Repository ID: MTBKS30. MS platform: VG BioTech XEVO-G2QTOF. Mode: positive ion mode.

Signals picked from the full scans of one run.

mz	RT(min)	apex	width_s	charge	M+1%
202.179	12.63	3.0e2	3	-	-
236.146	12.63	4.3e2	2	-	-
289.145	12.63	5.7e2	2	-	-
171.150	12.64	5.7e2	4	-	-
351.191	12.65	4.2e2	1	-	-
335.195	12.65	4.9e2	2	-	-
153.138	12.65	7.5e2	3	-	-
236.140	12.65	4.0e2	1	-	-
236.144	12.66	4.0e2	1	1	25
158.120	12.66	3.9e2	1	-	-
245.116	12.66	8.1e2	5	-	-
351.189	12.66	3.3e2	3	-	-
289.138	12.67	5.9e2	1	-	-
225.165	12.67	4.1e2	1	-	-
236.964	12.67	6.3e2	4	-	-
335.204	12.68	5.0e2	2	-	-
335.194	12.68	3.5e2	1	-	-
236.961	12.69	5.3e2	1	-	-
234.966	12.69	5.5e2	1	-	-
289.141	12.69	5.0e2	4	-	-
158.118	12.69	4.4e2	1	-	-
234.962	12.70	6.7e2	1	-	-
349.178	12.70	5.6e2	2	-	-
254.153	12.70	4.4e2	1	-	-
245.114	12.72	7.7e2	4	-	-
153.138	12.72	3.6e2	1	-	-
367.187	12.72	3.9e2	3	-	-
158.118	12.73	4.8e2	1	-	-
236.958	12.73	3.8e2	1	-	-
349.173	12.73	3.7e2	1	-	-
171.147	12.73	4.8e2	3	-	-
365.169	12.74	3.7e2	3	-	-
236.962	12.74	5.5e2	2	-	-
335.199	12.74	5.2e2	4	-	-
146.975	12.74	4.0e2	1	-	-
104.110	12.74	3.0e2	2	-	-
128.109	12.74	6.0e2	1	-	-
171.151	12.75	4.2e2	1	-	-
234.964	12.75	5.8e2	4	-	-
349.179	12.76	6.1e2	1	1	18
289.145	12.76	5.5e2	1	-	-
351.193	12.76	4.0e2	1	-	-
349.173	12.77	4.0e2	2	-	-
393.045	12.77	5.5e2	1	-	-
341.906	12.77	5.1e2	1	-	-
265.152	12.77	4.1e2	1	-	-
648.207	12.77	3.5e2	1	-	-
190.978	12.77	8.1e2	1	-	-
249.047	12.77	7.0e2	1	-	-
182.024	12.77	6.7e2	1	-	-
382.926	12.77	6.1e2	2	1	34
393.063	12.77	5.1e2	1	-	-
179.995	12.77	4.9e2	2	-	-
201.975	12.77	4.8e2	1	-	-
438.048	12.77	4.8e2	1	-	-
341.895	12.77	4.3e2	1	-	-
158.114	12.77	3.7e2	1	-	-
366.100	12.77	3.2e2	1	-	-
285.915	12.77	3.1e2	1	-	-
286.913	12.77	3.0e2	1	-	-
226.012	12.77	8.2e2	1	-	-
132.532	12.77	7.9e2	1	-	-
441.122	12.77	5.6e2	0	-	-
250.132	12.77	5.3e2	1	-	-
73.531	12.77	4.8e2	1	-	-
116.071	12.77	4.6e2	1	-	-
94.546	12.77	4.5e2	0	-	-
132.101	12.77	4.4e2	0	-	-
433.136	12.77	3.8e2	1	-	-
92.004	12.77	3.7e2	3	-	-
158.082	12.77	3.3e2	1	-	-
497.237	12.77	3.0e2	1	-	-
137.964	12.78	7.4e2	2	-	-
176.011	12.78	6.8e2	1	-	-
337.091	12.78	6.2e2	1	-	-
411.100	12.78	6.0e2	1	-	-
121.064	12.78	5.8e2	1	-	-
365.157	12.78	4.6e2	1	-	-
335.073	12.78	4.5e2	1	-	-
132.138	12.78	3.7e2	1	-	-
147.076	12.78	3.6e2	2	-	-
118.087	12.78	3.2e2	1	-	-
138.055	12.78	7.2e2	1	-	-
392.040	12.78	6.0e2	1	-	-
290.057	12.78	3.9e2	1	-	-
321.130	12.78	3.4e2	1	-	-
145.049	12.78	5.5e2	1	-	-
341.900	12.78	4.8e2	1	-	-
127.039	12.78	8.3e2	1	-	-
203.563	12.78	7.0e2	1	-	-
314.907	12.78	3.9e2	1	-	-
345.923	12.78	3.6e2	1	-	-
174.954	12.78	3.3e2	1	-	-
353.086	12.78	3.3e2	1	-	-
282.995	12.78	8.3e2	1	-	-
218.979	12.78	4.6e2	1	-	-
225.990	12.78	4.0e2	1	-	-
236.987	12.78	3.7e2	1	-	-
304.902	12.78	3.6e2	2	-	-
225.196	12.78	3.2e2	1	-	-
284.996	12.78	3.1e2	1	-	-
315.925	12.78	3.0e2	1	-	-
160.024	12.79	7.9e2	1	-	-
183.962	12.79	7.0e2	1	-	-
200.024	12.79	6.1e2	2	-	-
236.990	12.79	5.5e2	1	-	-
241.050	12.79	3.4e2	1	-	-
399.045	12.79	3.1e2	1	-	-
221.539	12.79	5.5e2	1	-	-
250.129	12.79	5.2e2	1	-	-
304.892	12.79	4.4e2	1	-	-
89.008	12.79	3.5e2	3	-	-
114.017	12.79	8.7e2	3	-	-
183.988	12.79	4.3e2	2	-	-
95.045	12.79	4.0e2	2	-	-
648.215	12.79	3.2e2	2	-	-
132.530	12.79	7.4e2	1	-	-
154.967	12.79	6.5e2	1	-	-
180.002	12.79	5.5e2	1	-	-
136.062	12.79	4.7e2	1	-	-
110.521	12.79	4.6e2	1	-	-
289.892	12.79	4.0e2	1	-	-
259.939	12.79	3.4e2	0	-	-
274.903	12.79	3.3e2	2	-	-
100.510	12.79	3.1e2	1	-	-
153.958	12.79	6.8e2	2	-	-
91.007	12.79	6.1e2	1	-	-
125.971	12.79	5.2e2	1	-	-
334.913	12.79	3.9e2	1	-	-
109.024	12.79	3.2e2	1	-	-
332.912	12.80	5.6e2	1	-	-
138.981	12.80	5.4e2	1	-	-
98.962	12.80	4.8e2	2	-	-
291.974	12.80	3.2e2	1	-	-
233.974	12.80	3.2e2	1	-	-
138.996	12.80	3.2e2	1	-	-
109.522	12.80	6.8e2	3	-	-
99.969	12.80	6.2e2	1	-	-
91.004	12.80	4.3e2	1	-	-
258.911	12.80	3.4e2	2	-	-
134.045	12.80	3.3e2	2	-	-
147.949	12.80	3.0e2	1	-	-
154.966	12.80	8.8e2	2	-	-
125.986	12.80	8.0e2	2	-	-
289.980	12.80	7.3e2	2	-	-
231.976	12.80	5.7e2	2	-	-
273.895	12.80	3.5e2	1	-	-
144.959	12.80	3.5e2	1	-	-
167.997	12.80	3.2e2	3	-	-
92.006	12.80	6.7e2	1	-	-
92.503	12.80	6.3e2	1	-	-
183.965	12.80	4.2e2	2	-	-
132.531	12.80	7.1e2	2	-	-
117.959	12.80	5.8e2	1	-	-
180.007	12.80	5.2e2	1	-	-
202.995	12.80	3.4e2	1	-	-
203.971	12.81	8.2e2	2	1	24
81.520	12.81	3.7e2	1	-	-
154.990	12.81	7.2e2	2	-	-
110.522	12.81	3.3e2	1	-	-
236.957	12.81	3.1e2	1	-	-
256.919	12.81	7.0e2	1	-	-
89.506	12.81	6.9e2	1	-	-
91.009	12.81	5.6e2	1	-	-
176.954	12.81	5.0e2	1	-	-
186.956	12.81	4.3e2	3	-	-
284.913	12.81	6.1e2	3	-	-
132.034	12.81	4.3e2	2	-	-
113.519	12.81	4.1e2	1	-	-
160.983	12.81	4.3e2	2	-	-
92.505	12.81	4.2e2	1	-	-
196.990	12.81	3.4e2	1	-	-
125.989	12.82	5.2e2	1	-	-
149.990	12.82	3.3e2	2	-	-
313.904	12.83	3.1e2	2	-	-
153.961	12.83	3.6e2	3	-	-
302.901	12.84	3.4e2	1	-	-
242.982	12.85	4.4e2	4	1	13
174.960	12.85	3.1e2	1	-	-
165.984	12.85	5.9e2	2	-	-
256.918	12.85	5.2e2	1	-	-
185.988	12.85	3.3e2	1	-	-
178.993	12.86	6.7e2	1	-	-
89.504	12.86	5.1e2	1	-	-
144.981	12.86	3.4e2	1	-	-
188.980	12.86	3.1e2	1	-	-
183.961	12.86	3.1e2	1	-	-
140.952	12.86	4.8e2	3	-	-
282.911	12.86	3.2e2	1	-	-
183.968	12.87	3.2e2	1	-	-
127.971	12.87	3.6e2	1	-	-
165.982	12.87	8.3e2	2	-	-
158.002	12.88	3.9e2	3	-	-
125.964	12.88	5.2e2	1	-	-
167.996	12.88	8.5e2	1	1	19
166.987	12.88	3.1e2	2	-	-
176.951	12.89	5.8e2	1	-	-
178.990	12.89	4.5e2	1	-	-
182.989	12.90	6.4e2	1	-	-
284.911	12.91	4.8e2	2	-	-
354.830	12.91	3.0e2	1	-	-
258.912	12.91	3.8e2	2	1	20
149.992	12.91	3.3e2	1	-	-
160.983	12.91	4.2e2	3	-	-
199.982	12.91	3.6e2	2	-	-
201.974	12.91	4.3e2	1	-	-
199.973	12.91	3.6e2	1	-	-
186.953	12.91	3.3e2	1	-	-
353.831	12.91	3.1e2	1	-	-
256.916	12.92	8.5e2	1	1	15
169.974	12.92	5.9e2	1	-	-
255.918	12.92	3.3e2	1	-	-
354.843	12.92	5.8e2	2	-	-
249.913	12.92	4.2e2	1	-	-
253.912	12.92	3.1e2	1	-	-
258.888	12.92	5.4e2	1	-	-
182.958	12.92	4.6e2	0	-	-
167.992	12.92	4.6e2	1	-	-
242.884	12.92	3.8e2	4	-	-
213.890	12.93	4.3e2	2	-	-
140.951	12.93	3.4e2	3	-	-
258.883	12.93	3.1e2	1	-	-
341.810	12.93	5.1e2	2	-	-
178.993	12.93	3.4e2	1	-	-
111.520	12.93	5.9e2	1	-	-
256.921	12.94	4.7e2	1	-	-
91.503	12.94	4.1e2	0	-	-
182.959	12.94	5.9e2	2	-	-
144.981	12.95	5.1e2	4	-	-
202.952	12.95	3.2e2	2	-	-
256.918	12.95	3.0e2	1	-	-
243.883	12.95	3.8e2	2	-	-
111.984	12.95	4.4e2	0	-	-
242.889	12.95	4.8e2	2	-	-
90.505	12.96	6.4e2	2	-	-
156.993	12.96	3.3e2	1	-	-
199.990	12.96	3.3e2	3	-	-
223.987	12.96	6.0e2	3	-	-
239.890	12.96	3.4e2	3	-	-
202.955	12.97	3.8e2	2	-	-
181.978	12.97	3.8e2	4	-	-
137.989	12.97	3.4e2	4	-	-
149.990	12.98	4.0e2	3	-	-
254.912	12.98	3.9e2	3	-	-
158.003	12.98	3.8e2	4	-	-
156.990	12.98	3.4e2	5	-	-
137.987	12.98	3.1e2	3	-	-
242.891	12.98	3.4e2	3	-	-
202.948	13.00	5.6e2	3	-	-
169.964	13.00	5.2e2	3	2	33
137.963	13.01	3.0e2	4	-	-
110.521	13.01	7.3e2	6	-	-
186.980	13.02	4.9e2	1	-	-
96.961	13.02	4.0e2	1	-	-
172.957	13.02	3.2e2	1	-	-
97.968	13.02	3.5e2	4	-	-
202.954	13.02	4.5e2	2	-	-
156.965	13.02	4.2e2	4	-	-
142.961	13.02	4.0e2	1	-	-
183.987	13.03	4.5e2	4	-	-
159.965	13.03	4.4e2	4	-	-
144.980	13.03	3.2e2	1	-	-
109.022	13.03	3.9e2	1	-	-
202.948	13.04	4.6e2	1	-	-
186.984	13.04	4.0e2	3	-	-
165.981	13.05	3.1e2	1	-	-
169.965	13.05	5.3e2	2	2	25
110.522	13.05	5.3e2	1	-	-
159.962	13.05	3.5e2	0	-	-
98.512	13.06	6.0e2	3	1	14
144.986	13.06	3.7e2	1	-	-
139.986	13.07	4.4e2	1	-	-
128.971	13.07	4.1e2	2	-	-
96.962	13.07	3.6e2	1	-	-
195.991	13.07	5.3e2	1	-	-
165.983	13.07	3.4e2	2	-	-
111.985	13.08	3.8e2	4	-	-
199.983	13.08	3.4e2	1	-	-
202.950	13.09	5.9e2	2	-	-
241.885	13.09	5.5e2	1	-	-
97.968	13.09	3.8e2	3	-	-
140.951	13.09	3.2e2	2	-	-
156.968	13.10	4.0e2	2	-	-
154.966	13.10	6.3e2	7	-	-
199.988	13.10	5.4e2	1	-	-
139.963	13.11	4.0e2	2	-	-
156.964	13.11	4.9e2	2	-	-
142.959	13.11	4.6e2	1	-	-
143.958	13.12	4.1e2	2	-	-
241.883	13.13	5.3e2	1	-	-
202.953	13.13	5.0e2	2	-	-
97.969	13.13	4.9e2	2	-	-
142.961	13.14	5.2e2	2	-	-
183.986	13.14	3.4e2	1	-	-
186.982	13.14	3.7e2	1	-	-
199.988	13.15	7.3e2	1	-	-
139.989	13.16	3.8e2	1	-	-
202.951	13.16	4.0e2	4	-	-
156.966	13.17	5.5e2	12	1	17
258.885	13.17	3.4e2	3	-	-
159.964	13.17	6.7e2	2	-	-
142.962	13.17	4.9e2	1	-	-
199.985	13.17	4.3e2	2	-	-
199.988	13.19	5.8e2	5	-	-
154.967	13.19	5.0e2	7	-	-
143.960	13.19	4.9e2	3	-	-
139.963	13.19	5.1e2	7	-	-
154.965	13.19	4.1e2	1	-	-
96.961	13.20	5.2e2	4	-	-
112.018	13.20	4.1e2	3	-	-
142.960	13.20	3.8e2	2	-	-
202.954	13.21	3.9e2	1	-	-
156.964	13.21	4.2e2	1	-	-
202.950	13.22	5.0e2	1	1	15
258.888	13.22	3.3e2	5	-	-
111.021	13.23	7.2e2	1	-	-
195.993	13.23	3.4e2	1	-	-
142.961	13.23	4.0e2	3	-	-
159.962	13.24	5.5e2	1	-	-
169.971	13.24	3.7e2	1	-	-
135.947	13.24	3.1e2	1	-	-
97.969	13.25	5.8e2	4	-	-
184.985	13.26	6.8e2	7	-	-
169.976	13.26	6.8e2	2	-	-
128.971	13.26	3.1e2	1	-	-
241.886	13.27	3.5e2	1	-	-
135.944	13.27	5.0e2	2	-	-
199.989	13.28	3.4e2	3	-	-
163.942	13.29	3.5e2	1	-	-
142.958	13.29	3.5e2	1	-	-
135.948	13.30	3.1e2	1	-	-
142.960	13.31	5.0e2	4	-	-
184.988	13.31	4.4e2	1	-	-
89.506	13.31	4.4e2	1	-	-
142.963	13.31	4.2e2	3	-	-
169.978	13.31	6.5e2	1	-	-
128.972	13.32	3.1e2	1	-	-
199.992	13.32	3.2e2	1	-	-
154.990	13.33	5.8e2	1	-	-
139.963	13.33	5.6e2	4	-	-
182.963	13.33	3.1e2	1	-	-
199.988	13.34	3.8e2	2	-	-
169.976	13.34	6.6e2	3	-	-
159.965	13.34	8.2e2	2	-	-
184.986	13.35	6.4e2	3	-	-
145.932	13.35	3.3e2	1	-	-
154.967	13.36	3.2e2	2	-	-
118.941	13.36	3.2e2	1	-	-
142.962	13.37	5.3e2	1	-	-
182.961	13.37	3.8e2	3	-	-
154.990	13.37	3.9e2	2	-	-
258.887	13.37	3.9e2	3	-	-
139.961	13.37	3.3e2	0	-	-
258.888	13.39	3.2e2	3	-	-
169.977	13.39	3.7e2	2	-	-
111.019	13.39	3.8e2	3	-	-
159.967	13.41	8.0e2	4	-	-
156.965	13.41	4.7e2	4	-	-
171.992	13.41	6.7e2	1	-	-
117.935	13.42	4.1e2	2	-	-
169.980	13.42	3.1e2	0	-	-
159.970	13.42	6.1e2	1	-	-
184.986	13.43	5.4e2	4	-	-
142.965	13.44	4.9e2	1	-	-
146.937	13.45	3.1e2	2	-	-
258.890	13.45	3.4e2	0	-	-
139.961	13.46	3.3e2	1	-	-
159.966	13.46	6.8e2	1	-	-
142.961	13.47	4.2e2	6	-	-
169.976	13.47	3.1e2	4	-	-
171.995	13.47	3.0e2	1	-	-
154.967	13.47	3.7e2	2	-	-
171.992	13.47	3.4e2	1	-	-
184.991	13.50	4.1e2	2	-	-
159.968	13.52	6.8e2	3	-	-
182.961	13.52	3.1e2	4	-	-
139.963	13.53	5.6e2	4	-	-
142.962	13.53	4.7e2	5	-	-
184.985	13.54	5.1e2	11	-	-
136.952	13.54	4.1e2	2	-	-
143.958	13.55	7.4e2	4	-	-
159.967	13.55	7.4e2	2	-	-
258.886	13.57	3.3e2	2	-	-
159.964	13.58	6.1e2	0	-	-
136.954	13.58	3.3e2	1	-	-
154.966	13.58	3.2e2	4	-	-
146.938	13.59	4.3e2	4	-	-
145.955	13.59	3.5e2	5	-	-
159.966	13.60	6.3e2	1	-	-
97.966	13.60	4.2e2	1	-	-
171.993	13.61	3.0e2	1	-	-
96.961	13.62	3.1e2	2	-	-
145.929	13.62	6.4e2	10	-	-
146.940	13.62	4.8e2	1	-	-
258.888	13.62	3.3e2	1	-	-
182.962	13.63	4.0e2	1	-	-
97.969	13.63	5.1e2	2	-	-
140.997	13.63	3.5e2	1	-	-
142.960	13.65	5.3e2	14	-	-
163.940	13.66	8.1e2	15	-	-
